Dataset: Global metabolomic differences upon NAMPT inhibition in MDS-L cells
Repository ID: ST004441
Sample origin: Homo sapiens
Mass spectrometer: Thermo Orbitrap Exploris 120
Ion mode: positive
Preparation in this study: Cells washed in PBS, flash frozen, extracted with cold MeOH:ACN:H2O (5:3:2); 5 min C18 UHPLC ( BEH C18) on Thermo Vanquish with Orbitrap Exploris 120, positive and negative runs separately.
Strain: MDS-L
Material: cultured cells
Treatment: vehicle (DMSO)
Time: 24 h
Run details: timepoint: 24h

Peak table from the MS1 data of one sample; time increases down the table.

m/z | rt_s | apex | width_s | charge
119.957 | 4 | 3.4e4 | 11 | -
326.920 | 4 | 2.9e4 | 6 | -
90.007 | 4 | 4.9e5 | 7 | -
180.990 | 4 | 4.7e5 | 8 | 1
154.967 | 4 | 3.0e5 | 6 | -
140.962 | 4 | 2.3e5 | 7 | -
157.974 | 4 | 2.2e5 | 7 | -
200.000 | 4 | 2.2e5 | 6 | -
183.986 | 4 | 2.0e5 | 8 | 1
285.894 | 4 | 1.4e5 | 4 | -
172.006 | 4 | 1.4e5 | 6 | -
264.873 | 4 | 1.4e5 | 4 | -
97.969 | 4 | 1.3e5 | 3 | -
77.001 | 4 | 1.1e5 | 3 | -
149.988 | 4 | 1.0e5 | 6 | -
188.000 | 4 | 1.0e5 | 8 | -
184.485 | 4 | 9.4e4 | 4 | 2
114.022 | 4 | 6.9e4 | 4 | -
336.803 | 4 | 5.5e4 | 6 | -
213.946 | 4 | 5.4e4 | 3 | -
201.976 | 4 | 4.2e4 | 5 | -
239.995 | 4 | 4.2e4 | 9 | -
206.938 | 4 | 3.9e4 | 5 | -
142.956 | 4 | 3.7e4 | 5 | -
153.993 | 4 | 3.4e4 | 7 | -
108.015 | 4 | 3.3e4 | 12 | -
84.960 | 4 | 3.0e4 | 7 | -
320.884 | 4 | 2.9e4 | 4 | -
305.899 | 4 | 2.6e5 | 5 | -
156.991 | 4 | 2.2e5 | 5 | -
142.959 | 4 | 2.0e5 | 7 | -
328.915 | 4 | 1.7e5 | 6 | -
155.974 | 4 | 1.5e5 | 8 | -
160.964 | 4 | 8.0e4 | 4 | -
224.989 | 4 | 7.9e4 | 4 | -
177.980 | 4 | 7.6e4 | 7 | -
197.001 | 4 | 6.5e4 | 3 | -
127.972 | 4 | 6.4e4 | 4 | -
120.027 | 4 | 6.1e4 | 5 | -
193.989 | 4 | 4.8e4 | 5 | -
249.957 | 4 | 4.4e4 | 5 | -
252.400 | 4 | 4.4e4 | 2 | -
300.921 | 4 | 4.2e4 | 5 | -
173.001 | 4 | 3.9e4 | 7 | -
303.921 | 4 | 3.8e4 | 2 | -
221.994 | 4 | 3.7e4 | 13 | -
339.860 | 4 | 3.6e4 | 5 | -
79.021 | 4 | 3.5e4 | 18 | -
161.483 | 4 | 3.3e4 | 3 | -
112.967 | 5 | 1.6e5 | 10 | -
114.967 | 5 | 1.6e5 | 6 | -
181.988 | 5 | 1.5e5 | 9 | -
86.006 | 5 | 1.3e5 | 9 | -
125.964 | 5 | 6.0e4 | 5 | -
286.892 | 5 | 5.5e4 | 7 | -
277.860 | 5 | 5.3e4 | 6 | -
246.862 | 5 | 5.3e4 | 4 | -
106.022 | 5 | 3.9e4 | 4 | -
140.981 | 5 | 3.9e4 | 4 | -
282.883 | 5 | 3.9e4 | 5 | -
123.964 | 5 | 3.2e4 | 5 | -
326.937 | 5 | 3.1e4 | 3 | -
187.984 | 5 | 3.1e4 | 3 | -
105.520 | 5 | 3.5e5 | 9 | -
90.005 | 5 | 2.2e5 | 8 | -
114.964 | 5 | 2.1e5 | 6 | -
143.959 | 5 | 2.0e5 | 5 | -
113.030 | 5 | 8.1e4 | 4 | -
100.932 | 5 | 7.4e4 | 5 | -
78.500 | 5 | 7.1e4 | 2 | -
96.515 | 5 | 5.3e4 | 5 | -
125.530 | 5 | 5.3e4 | 2 | -
277.905 | 5 | 4.9e4 | 4 | -
98.537 | 5 | 4.2e4 | 3 | -
132.978 | 5 | 4.2e4 | 6 | -
154.979 | 5 | 4.0e4 | 7 | -
98.060 | 5 | 3.9e4 | 8 | -
96.011 | 5 | 3.5e4 | 5 | -
291.885 | 5 | 3.3e4 | 5 | -
155.987 | 5 | 2.9e4 | 6 | -
89.008 | 5 | 4.9e5 | 9 | -
110.520 | 5 | 2.2e5 | 5 | -
105.016 | 5 | 1.3e5 | 7 | -
178.975 | 5 | 3.7e4 | 9 | -
176.950 | 5 | 3.3e4 | 7 | -
117.538 | 5 | 3.1e4 | 5 | -
593.158 | 5 | 3.1e4 | 9 | -
151.937 | 5 | 3.1e4 | 6 | -
168.999 | 5 | 4.0e4 | 6 | -
97.029 | 5 | 3.5e4 | 2 | -
221.985 | 5 | 3.4e4 | 8 | -
137.964 | 5 | 3.1e4 | 4 | -
112.519 | 6 | 9.9e4 | 4 | -
97.992 | 6 | 3.4e4 | 15 | -
307.900 | 6 | 3.2e4 | 7 | -
119.029 | 6 | 1.4e5 | 3 | -
235.960 | 6 | 6.9e4 | 5 | -
72.937 | 6 | 4.2e4 | 3 | -
104.522 | 6 | 4.0e4 | 7 | -
138.995 | 6 | 4.0e4 | 5 | -
133.068 | 6 | 3.1e4 | 6 | -
143.959 | 6 | 1.9e5 | 1 | -
109.524 | 6 | 8.8e4 | 5 | -
78.500 | 6 | 5.3e4 | 3 | -
115.964 | 7 | 4.0e5 | 7 | -
303.921 | 7 | 3.9e4 | 8 | -
299.258 | 7 | 3.6e4 | 5 | -
161.096 | 7 | 3.5e4 | 3 | -
318.908 | 7 | 3.4e4 | 10 | -
95.044 | 7 | 3.1e4 | 5 | -
111.522 | 7 | 2.4e5 | 31 | -
84.081 | 7 | 6.7e4 | 3 | -
154.086 | 7 | 3.1e4 | 14 | -
149.045 | 7 | 3.0e4 | 19 | -
165.983 | 7 | 1.0e5 | 18 | -
74.060 | 7 | 3.2e4 | 9 | -
161.970 | 7 | 1.9e5 | 3 | -
112.520 | 7 | 1.2e5 | 2 | -
158.972 | 7 | 7.3e4 | 8 | -
167.070 | 7 | 2.9e4 | 6 | -
143.959 | 8 | 1.7e5 | 2 | -
119.029 | 8 | 1.1e5 | 3 | -
94.546 | 8 | 3.1e4 | 5 | -
99.081 | 8 | 3.5e4 | 21 | -
70.493 | 8 | 3.0e4 | 5 | -
191.001 | 8 | 4.2e4 | 10 | -
83.039 | 8 | 4.0e4 | 9 | -
236.957 | 8 | 3.1e4 | 27 | -
143.070 | 9 | 3.2e4 | 10 | -
249.957 | 9 | 3.9e4 | 27 | -
111.044 | 9 | 3.5e4 | 5 | -
141.055 | 9 | 3.0e4 | 2 | -
113.029 | 9 | 5.9e4 | 3 | -
91.508 | 9 | 3.3e4 | 2 | -
354.932 | 9 | 3.1e4 | 9 | -
97.534 | 9 | 2.9e4 | 9 | -
115.964 | 10 | 3.5e5 | 5 | -
143.959 | 10 | 1.7e5 | 1 | -
78.999 | 10 | 1.3e5 | 19 | -
133.975 | 10 | 8.2e4 | 14 | -
88.004 | 10 | 9.7e4 | 21 | -
166.086 | 10 | 3.1e4 | 8 | -
102.011 | 10 | 2.9e4 | 1 | -
156.991 | 10 | 1.8e5 | 3 | -
78.500 | 10 | 3.8e4 | 3 | -
153.959 | 11 | 3.4e4 | 10 | -
271.894 | 11 | 3.1e4 | 6 | -
142.050 | 11 | 3.0e4 | 23 | -
163.133 | 11 | 2.9e4 | 6 | -
246.370 | 11 | 3.6e4 | 9 | -
177.477 | 11 | 3.0e4 | 6 | -
286.892 | 11 | 2.9e4 | 4 | -
317.900 | 11 | 5.2e4 | 11 | -
161.970 | 12 | 1.6e5 | 22 | -
173.081 | 12 | 2.9e4 | 9 | -
68.993 | 12 | 4.6e5 | 2 | -
156.066 | 12 | 3.8e4 | 14 | -
74.531 | 12 | 3.1e4 | 8 | -
78.500 | 12 | 3.1e4 | 3 | -
74.096 | 12 | 3.7e5 | 8 | -
299.889 | 12 | 3.9e4 | 7 | -
519.139 | 12 | 3.3e4 | 22 | -
126.987 | 12 | 3.3e4 | 6 | -
606.921 | 12 | 3.2e4 | 14 | -
187.984 | 12 | 3.0e4 | 2 | -
183.102 | 12 | 2.9e4 | 12 | -
119.029 | 12 | 9.0e4 | 4 | -
156.991 | 13 | 1.7e5 | 2 | -
273.892 | 13 | 7.2e4 | 11 | -
306.892 | 13 | 3.2e4 | 14 | -
179.991 | 13 | 3.1e4 | 6 | -
143.959 | 13 | 1.5e5 | 2 | -
154.475 | 13 | 4.3e4 | 4 | -
92.006 | 13 | 3.6e4 | 5 | -
153.091 | 13 | 2.9e4 | 3 | -
142.086 | 14 | 3.0e4 | 24 | -
136.076 | 14 | 2.9e4 | 9 | -
163.984 | 14 | 2.9e4 | 5 | -
68.993 | 14 | 4.5e5 | 2 | -
115.964 | 14 | 2.9e5 | 2 | -
156.991 | 14 | 1.8e5 | 10 | -
143.959 | 14 | 1.5e5 | 2 | -
171.149 | 15 | 1.9e5 | 25 | -
95.044 | 15 | 3.2e4 | 5 | -
151.075 | 15 | 3.0e4 | 10 | -
112.520 | 15 | 8.1e4 | 3 | -
119.029 | 15 | 7.1e4 | 6 | -
120.027 | 15 | 6.3e4 | 4 | -
127.075 | 15 | 3.3e4 | 32 | -
128.971 | 15 | 2.9e4 | 2 | -
255.376 | 15 | 8.7e4 | 15 | -
113.029 | 15 | 4.4e4 | 2 | -
278.897 | 15 | 3.9e4 | 15 | -
187.957 | 15 | 3.5e4 | 14 | -
272.894 | 15 | 3.3e4 | 5 | -
271.402 | 15 | 2.8e4 | 5 | -
252.886 | 16 | 4.4e4 | 9 | -
199.997 | 16 | 3.2e4 | 18 | -
68.993 | 16 | 4.3e5 | 4 | -
91.028 | 16 | 1.4e5 | 14 | -
